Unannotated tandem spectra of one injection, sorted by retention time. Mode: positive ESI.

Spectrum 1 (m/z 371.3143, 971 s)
BEGIN PEAKS
115.9512 [42]
141.9646 [50]
174.9483 [90]
202.9546 [55]
210.0063 [54]
213.0149 [52]
215.9730 [74]
231.0568 [100]
235.8258 [45]
368.3872 [74]
END PEAKS

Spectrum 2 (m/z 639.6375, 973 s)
BEGIN PEAKS
119.0287 [19]
133.0435 [17]
157.1354 [21]
171.1510 [31]
227.2148 [22]
311.3105 [89]
312.3138 [32]
329.3210 [100]
330.3228 [18]
639.6343 [29]
END PEAKS

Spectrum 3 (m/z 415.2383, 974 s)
BEGIN PEAKS
141.9659 [62]
169.9995 [100]
177.9486 [58]
184.0131 [75]
196.0165 [53]
210.1007 [64]
211.1389 [68]
226.0593 [48]
273.8015 [45]
329.1761 [48]
END PEAKS

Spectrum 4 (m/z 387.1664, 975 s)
BEGIN PEAKS
129.0500 [33]
149.0188 [100]
167.0299 [24]
212.0462 [17]
227.1222 [19]
241.1743 [24]
259.1876 [39]
310.1556 [37]
330.0893 [20]
371.3149 [21]
END PEAKS

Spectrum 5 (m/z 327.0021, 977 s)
BEGIN PEAKS
174.9868 [29]
183.0965 [43]
242.7988 [20]
267.2663 [17]
279.0916 [25]
285.2771 [100]
285.8195 [24]
307.2114 [24]
311.3076 [20]
325.2904 [92]
END PEAKS

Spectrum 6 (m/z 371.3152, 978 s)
BEGIN PEAKS
129.0484 [44]
198.0300 [27]
212.0449 [45]
226.0623 [37]
227.1241 [100]
228.1288 [25]
240.0789 [54]
254.0946 [45]
311.3120 [27]
327.2120 [23]
END PEAKS

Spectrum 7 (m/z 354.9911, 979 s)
BEGIN PEAKS
127.0880 [8]
241.2316 [7]
309.2955 [7]
311.3110 [99]
312.3139 [32]
313.3133 [7]
329.3217 [100]
330.3254 [33]
352.3379 [35]
353.3416 [15]
END PEAKS

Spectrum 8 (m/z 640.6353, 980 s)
BEGIN PEAKS
119.0280 [22]
120.0300 [14]
133.0443 [52]
135.0233 [14]
309.2947 [14]
311.3112 [85]
312.3125 [14]
329.3214 [100]
330.3246 [21]
605.4315 [14]
END PEAKS

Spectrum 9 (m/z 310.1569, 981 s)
BEGIN PEAKS
193.9600 [30]
227.1964 [39]
247.0249 [29]
254.2448 [27]
254.8668 [39]
265.8582 [31]
272.0339 [27]
272.8769 [72]
279.2314 [100]
297.2406 [35]
END PEAKS

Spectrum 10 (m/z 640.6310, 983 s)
BEGIN PEAKS
119.0311 [18]
127.0885 [15]
133.0446 [45]
171.1512 [20]
213.1979 [17]
295.2768 [22]
311.3116 [87]
329.3217 [100]
330.3254 [18]
346.1580 [15]
END PEAKS

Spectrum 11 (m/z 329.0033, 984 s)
BEGIN PEAKS
174.9881 [39]
183.0959 [48]
201.9510 [17]
246.7901 [21]
263.0161 [15]
285.2772 [100]
286.2787 [19]
293.2104 [15]
325.2897 [75]
326.2930 [51]
END PEAKS

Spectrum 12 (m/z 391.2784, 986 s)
BEGIN PEAKS
149.0181 [100]
167.0286 [14]
311.1656 [65]
313.1641 [16]
319.1735 [16]
329.1757 [31]
336.1752 [13]
351.2047 [11]
355.1929 [12]
369.2092 [10]
END PEAKS

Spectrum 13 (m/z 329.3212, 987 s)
BEGIN PEAKS
149.1269 [43]
174.9870 [81]
213.0707 [83]
231.0578 [61]
244.7944 [64]
270.2787 [47]
285.2762 [100]
313.2242 [50]
326.2939 [52]
327.0739 [41]
END PEAKS

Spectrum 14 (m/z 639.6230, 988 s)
BEGIN PEAKS
119.0298 [22]
133.0444 [20]
149.0388 [27]
309.2955 [19]
311.3108 [100]
312.3157 [27]
329.3218 [88]
330.3255 [24]
371.3153 [18]
639.6317 [21]
END PEAKS

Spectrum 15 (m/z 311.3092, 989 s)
BEGIN PEAKS
166.0804 [18]
195.9561 [19]
222.1884 [20]
245.2220 [20]
254.8674 [31]
256.2608 [100]
262.2209 [18]
271.8700 [27]
272.8767 [30]
279.2296 [52]
END PEAKS

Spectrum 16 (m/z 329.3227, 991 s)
BEGIN PEAKS
151.1434 [15]
174.9871 [53]
176.9855 [19]
183.0993 [44]
267.2649 [25]
282.2755 [16]
285.2758 [100]
286.2798 [30]
311.3124 [20]
326.2939 [18]
END PEAKS

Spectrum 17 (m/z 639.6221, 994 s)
BEGIN PEAKS
310.1575 [2]
311.3122 [8]
329.3226 [9]
338.1887 [2]
371.3145 [4]
387.3103 [2]
507.3175 [4]
508.3209 [2]
605.4270 [4]
639.6309 [100]
END PEAKS

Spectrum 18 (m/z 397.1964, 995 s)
BEGIN PEAKS
169.9980 [21]
184.0134 [18]
195.1181 [17]
212.0459 [20]
266.1671 [26]
310.1576 [100]
311.1635 [20]
313.1650 [14]
329.1779 [16]
336.1730 [15]
END PEAKS

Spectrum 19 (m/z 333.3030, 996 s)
BEGIN PEAKS
121.0055 [63]
139.1060 [56]
149.9291 [63]
213.0687 [58]
231.0606 [61]
254.8650 [54]
284.0813 [55]
295.1943 [100]
313.2002 [65]
330.0906 [65]
END PEAKS

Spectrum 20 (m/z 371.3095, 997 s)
BEGIN PEAKS
129.0484 [73]
165.0863 [65]
169.9973 [46]
202.9528 [60]
215.9714 [100]
227.1246 [55]
253.9952 [58]
254.0924 [40]
319.9872 [48]
368.3878 [40]
END PEAKS

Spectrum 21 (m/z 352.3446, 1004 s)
BEGIN PEAKS
127.0881 [5]
227.2156 [5]
241.2311 [6]
259.2427 [5]
309.2951 [10]
311.3110 [100]
312.3141 [30]
313.3099 [5]
329.3220 [100]
330.3244 [31]
END PEAKS

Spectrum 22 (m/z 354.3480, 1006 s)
BEGIN PEAKS
137.1290 [62]
143.1195 [62]
169.9979 [92]
212.8646 [64]
232.7677 [57]
247.2045 [61]
279.1884 [62]
280.1310 [100]
299.1371 [66]
312.3240 [57]
END PEAKS

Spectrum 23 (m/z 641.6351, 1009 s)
BEGIN PEAKS
119.0287 [26]
127.0881 [27]
133.0446 [58]
149.0399 [55]
309.2938 [26]
311.3106 [100]
312.3173 [30]
313.2890 [33]
329.3225 [68]
330.3243 [32]
END PEAKS

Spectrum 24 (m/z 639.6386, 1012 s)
BEGIN PEAKS
119.0290 [46]
133.0440 [60]
149.0398 [35]
171.1512 [26]
185.1667 [29]
227.2142 [22]
311.3105 [100]
312.3152 [50]
329.3217 [100]
330.3241 [26]
END PEAKS

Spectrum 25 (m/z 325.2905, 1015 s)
BEGIN PEAKS
145.0808 [20]
157.9705 [21]
162.8284 [23]
172.8575 [30]
190.8323 [28]
201.0411 [31]
210.0133 [21]
231.0578 [34]
279.0904 [100]
280.0939 [34]
END PEAKS

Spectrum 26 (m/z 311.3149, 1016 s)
BEGIN PEAKS
185.9575 [25]
254.2431 [52]
254.8645 [72]
256.2613 [100]
271.2585 [32]
272.8794 [31]
273.8793 [25]
274.8736 [29]
279.2282 [80]
295.2019 [29]
END PEAKS

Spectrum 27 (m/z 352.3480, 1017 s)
BEGIN PEAKS
127.0877 [37]
173.9823 [48]
176.9245 [41]
197.0223 [53]
198.0498 [44]
200.9804 [44]
211.1412 [47]
227.1977 [100]
257.2235 [37]
280.1302 [45]
END PEAKS

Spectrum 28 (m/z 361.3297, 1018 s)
BEGIN PEAKS
145.0419 [34]
185.0749 [33]
225.0397 [39]
261.0184 [73]
279.2143 [69]
280.2139 [35]
323.2257 [80]
325.2905 [75]
326.2906 [50]
358.9805 [100]
END PEAKS

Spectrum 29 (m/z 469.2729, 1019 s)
BEGIN PEAKS
141.9522 [21]
198.0287 [17]
215.9730 [35]
254.0923 [20]
294.1980 [18]
310.1595 [20]
338.1885 [100]
339.1930 [37]
384.1979 [17]
425.2200 [25]
END PEAKS

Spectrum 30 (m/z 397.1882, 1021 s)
BEGIN PEAKS
141.9523 [24]
184.0124 [17]
188.0088 [16]
212.0473 [17]
310.1575 [100]
311.1607 [40]
313.1662 [31]
315.1610 [24]
336.1698 [20]
337.1810 [20]
END PEAKS

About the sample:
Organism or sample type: Aspergillus fumigatus
Acquired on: impact II
Study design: Aspergillus fumigatus CBS144.89 was grown in three different media (AF6, YPD and EG:JM). The design compares metabolite profiles across media.
Strain: CBS144.89
Medium: EG:JM
Project: Aspergillus fumigatus CBS144.89 in different media
Repository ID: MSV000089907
